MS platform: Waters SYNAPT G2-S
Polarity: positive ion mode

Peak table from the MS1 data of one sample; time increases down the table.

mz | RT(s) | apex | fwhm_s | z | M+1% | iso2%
185.9597 | 490 | 7.5e3 | 29 | - | - | -
565.3928 | 490 | 5.1e3 | 21 | - | - | -
473.9346 | 490 | 3.5e3 | 33 | - | - | -
169.9857 | 490 | 3.1e3 | 42 | - | - | -
281.0490 | 490 | 2.8e3 | 17 | - | - | -
345.0406 | 490 | 2.6e3 | 21 | - | - | -
489.9086 | 490 | 2.3e3 | 24 | - | - | -
479.9510 | 490 | 2.1e3 | 21 | - | - | -
463.1464 | 490 | 1.7e3 | 17 | - | - | -
725.3183 | 490 | 1.7e3 | 26 | - | - | -
457.9588 | 490 | 1.6e3 | 17 | - | - | -
319.1400 | 490 | 1.6e3 | 26 | - | - | -
835.0087 | 490 | 1.6e3 | 21 | - | - | -
395.1680 | 490 | 1.5e3 | 24 | - | - | -
598.9479 | 490 | 1.4e3 | 17 | - | - | -
405.1065 | 490 | 1.4e3 | 17 | - | - | -
316.9814 | 490 | 1.3e3 | 24 | - | - | -
723.9669 | 490 | 1.2e3 | 24 | - | - | -
187.9570 | 490 | 1.1e3 | 24 | - | - | -
543.1299 | 490 | 9.4e2 | 37 | - | - | -
475.9316 | 490 | 8.8e2 | 21 | - | - | -
836.2355 | 490 | 8.5e2 | 21 | - | - | -
182.0809 | 495 | 7.1e3 | 17 | - | - | -
611.3041 | 495 | 5.6e3 | 17 | - | - | -
118.0651 | 495 | 5.5e3 | 17 | - | - | -
833.0109 | 495 | 4.0e3 | 42 | - | - | -
848.9825 | 495 | 3.9e3 | 29 | - | - | -
255.1446 | 495 | 3.7e3 | 21 | - | - | -
435.9806 | 495 | 3.2e3 | 33 | - | - | -
451.9536 | 495 | 2.6e3 | 29 | - | - | -
271.1662 | 495 | 2.5e3 | 42 | - | - | -
715.3060 | 495 | 2.5e3 | 38 | - | - | -
310.9748 | 495 | 1.4e3 | 33 | - | - | -
591.3166 | 495 | 1.3e3 | 26 | - | - | -
641.2937 | 495 | 1.3e3 | 26 | - | - | -
814.0280 | 495 | 9.9e2 | 33 | - | - | -
409.1783 | 495 | 9.7e2 | 21 | - | - | -
124.0244 | 495 | 8.9e2 | 75 | - | - | -
117.1023 | 498 | 1.1e4 | 24 | - | - | -
307.1899 | 498 | 8.8e3 | 17 | - | - | -
